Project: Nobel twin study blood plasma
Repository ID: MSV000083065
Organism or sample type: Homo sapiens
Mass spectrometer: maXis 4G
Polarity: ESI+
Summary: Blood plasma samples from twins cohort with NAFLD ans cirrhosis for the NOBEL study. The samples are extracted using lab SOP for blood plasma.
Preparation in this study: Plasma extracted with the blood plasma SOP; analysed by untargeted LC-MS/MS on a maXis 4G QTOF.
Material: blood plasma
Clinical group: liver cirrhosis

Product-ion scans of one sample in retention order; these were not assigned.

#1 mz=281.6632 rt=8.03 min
```text
86.0980 / 2871
124.9978 / 3254
136.9283 / 2536
162.9465 / 2248
163.0179 / 2201
166.0546 / 2106
184.0730 / 8183
240.0974 / 9999
248.0335 / 2296
263.2378 / 2392
```

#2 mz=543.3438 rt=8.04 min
```text
86.0969 / 3545
104.1043 / 1125
146.9808 / 9999
184.0702 / 1053
240.1001 / 877
341.3051 / 7275
342.3039 / 936
487.2783 / 4699
488.2798 / 1593
543.3431 / 4560
```

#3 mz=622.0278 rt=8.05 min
```text
184.0710 / 1081
212.9167 / 862
274.9316 / 1068
289.9451 / 1377
311.9763 / 1068
329.9548 / 926
397.1479 / 785
413.9729 / 708
539.9986 / 1017
622.0251 / 9999
```

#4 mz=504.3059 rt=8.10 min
```text
120.9672 / 870
184.0740 / 1965
195.0023 / 2157
277.1407 / 974
341.3042 / 2973
342.3124 / 1322
443.2521 / 2956
461.2701 / 5288
462.2621 / 1982
504.3080 / 9999
```

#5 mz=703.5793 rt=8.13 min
```text
82.9434 / 519
115.0758 / 500
125.0009 / 410
143.0184 / 400
184.0737 / 9999
185.0783 / 601
328.1524 / 464
373.2331 / 964
390.9909 / 419
703.5776 / 2712
```

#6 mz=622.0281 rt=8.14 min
```text
184.0730 / 1223
265.0135 / 882
331.2231 / 482
341.3145 / 1023
357.0544 / 445
415.9704 / 549
443.2520 / 430
477.9868 / 430
540.0098 / 1075
622.0294 / 9999
```

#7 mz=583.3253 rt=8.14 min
```text
97.0959 / 1850
155.0110 / 9999
184.0749 / 4555
285.2699 / 1886
317.0671 / 1886
341.3048 / 7367
580.3966 / 1743
580.4219 / 2634
581.3786 / 4519
583.3281 / 3095
```

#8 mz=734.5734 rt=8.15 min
```text
184.0733 / 9999
185.0774 / 1442
226.9807 / 931
255.0368 / 735
265.1325 / 766
379.2441 / 735
405.1714 / 721
732.5491 / 961
732.6039 / 1051
734.5680 / 3122
```

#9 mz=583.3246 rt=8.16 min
```text
98.9826 / 2402
104.1064 / 3755
149.0586 / 1982
155.0110 / 6064
184.0735 / 5136
341.3052 / 9999
342.3126 / 3842
524.3727 / 2282
565.3035 / 2732
581.3719 / 2462
```

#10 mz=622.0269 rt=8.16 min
```text
164.9561 / 532
176.9939 / 803
184.0784 / 812
228.9055 / 560
265.0075 / 906
283.0131 / 1438
287.9491 / 542
341.3045 / 691
443.2488 / 738
622.0254 / 9999
```

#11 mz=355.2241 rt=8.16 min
```text
109.0989 / 630
117.0741 / 866
149.0592 / 945
181.0846 / 961
182.0927 / 1086
193.1635 / 771
300.1784 / 740
315.2513 / 662
333.1097 / 693
355.2260 / 9999
```

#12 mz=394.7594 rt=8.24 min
```text
124.9977 / 1985
149.0277 / 1765
280.1051 / 1691
284.1694 / 2059
291.1723 / 8710
299.6755 / 9999
375.2333 / 1838
377.2673 / 1911
379.3130 / 2315
391.8030 / 2646
```

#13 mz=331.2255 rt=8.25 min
```text
86.0937 / 1903
104.1062 / 1770
111.0360 / 992
121.0131 / 1180
135.0818 / 992
139.0318 / 1045
196.0294 / 1072
313.2383 / 1045
329.2654 / 1286
331.2261 / 9999
```

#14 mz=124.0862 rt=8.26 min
```text
82.0523 / 1316
124.0880 / 9999
```

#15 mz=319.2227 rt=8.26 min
```text
115.0373 / 1189
133.0485 / 1446
163.1100 / 1286
230.1102 / 1350
257.2534 / 1961
286.2503 / 1318
297.2594 / 1736
317.1803 / 1993
317.2134 / 1832
319.2229 / 9999
```

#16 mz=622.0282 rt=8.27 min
```text
125.0016 / 322
184.0729 / 2319
227.9248 / 433
243.9454 / 377
309.9445 / 383
391.9815 / 359
393.9738 / 328
477.9889 / 550
539.9927 / 1299
622.0312 / 9999
```

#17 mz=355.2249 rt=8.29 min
```text
160.1113 / 415
170.0981 / 387
261.2187 / 387
303.2318 / 481
317.2460 / 500
319.2607 / 481
322.2801 / 387
331.2971 / 660
335.2245 / 387
355.2264 / 9999
```

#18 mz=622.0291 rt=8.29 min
```text
184.0716 / 571
212.9080 / 458
270.9204 / 474
274.9338 / 643
283.0190 / 458
289.9466 / 522
455.9854 / 659
540.0071 / 595
557.9998 / 506
622.0289 / 9999
```

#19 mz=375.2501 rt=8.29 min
```text
161.1302 / 959
184.0720 / 1295
221.1492 / 1151
263.2499 / 1055
281.1256 / 959
315.1915 / 2014
323.2334 / 1175
331.3015 / 2878
373.2324 / 5009
375.2528 / 9999
```

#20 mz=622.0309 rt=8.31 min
```text
165.0940 / 1124
183.9848 / 732
184.0738 / 1628
207.9845 / 567
291.1897 / 577
331.9464 / 948
475.9941 / 1041
477.9840 / 917
540.0066 / 1454
622.0278 / 9999
```

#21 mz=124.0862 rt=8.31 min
```text
105.9529 / 915
116.9691 / 719
124.0868 / 9999
```

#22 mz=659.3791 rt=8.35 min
```text
86.0961 / 1166
115.0544 / 1166
131.0718 / 1017
184.0697 / 943
333.2397 / 1141
347.2149 / 1141
483.3436 / 8163
484.3479 / 1787
549.9017 / 1340
659.3754 / 9999
```

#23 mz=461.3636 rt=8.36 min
```text
84.0811 / 1623
147.1098 / 1649
165.0868 / 4563
202.1745 / 1160
287.2379 / 1237
294.3182 / 9999
303.6700 / 2217
312.3275 / 2732
333.1847 / 1108
459.2113 / 1185
```

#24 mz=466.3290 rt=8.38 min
```text
142.0264 / 344
155.0138 / 274
294.3149 / 4008
295.3205 / 793
312.3285 / 1506
392.2933 / 377
423.2945 / 269
448.3178 / 654
449.3241 / 584
466.3301 / 9999
```

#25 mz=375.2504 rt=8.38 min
```text
79.0515 / 1825
257.1481 / 1544
267.2227 / 1684
331.3000 / 2280
341.2689 / 1825
347.0735 / 1404
355.2620 / 2106
364.0910 / 1509
373.3222 / 1404
375.2536 / 9999
```

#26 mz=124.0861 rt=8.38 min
```text
113.9635 / 861
116.9680 / 640
124.0860 / 9999
```

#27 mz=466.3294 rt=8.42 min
```text
99.0804 / 1152
142.0262 / 1545
269.1902 / 1601
294.3192 / 2697
312.3233 / 2387
325.3154 / 1405
390.3451 / 1601
427.3426 / 1405
464.3364 / 1405
466.3309 / 9999
```

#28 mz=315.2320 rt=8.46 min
```text
82.0720 / 1814
125.0972 / 1857
137.1340 / 1983
143.0842 / 1772
145.1009 / 2489
161.1024 / 2489
187.1461 / 1857
292.6825 / 4682
299.2533 / 2868
315.2332 / 9999
```

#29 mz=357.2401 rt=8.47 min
```text
115.0362 / 383
179.1808 / 425
217.1591 / 477
231.0050 / 653
249.0184 / 383
250.0942 / 394
355.2024 / 529
355.2346 / 1337
355.2836 / 1295
357.2387 / 9999
```

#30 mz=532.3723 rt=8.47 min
```text
86.0934 / 1904
104.1091 / 4196
307.1850 / 1755
471.2857 / 6786
472.2833 / 2590
473.3004 / 8632
474.3082 / 4404
529.3384 / 2707
530.3643 / 7470
532.3760 / 9999
```
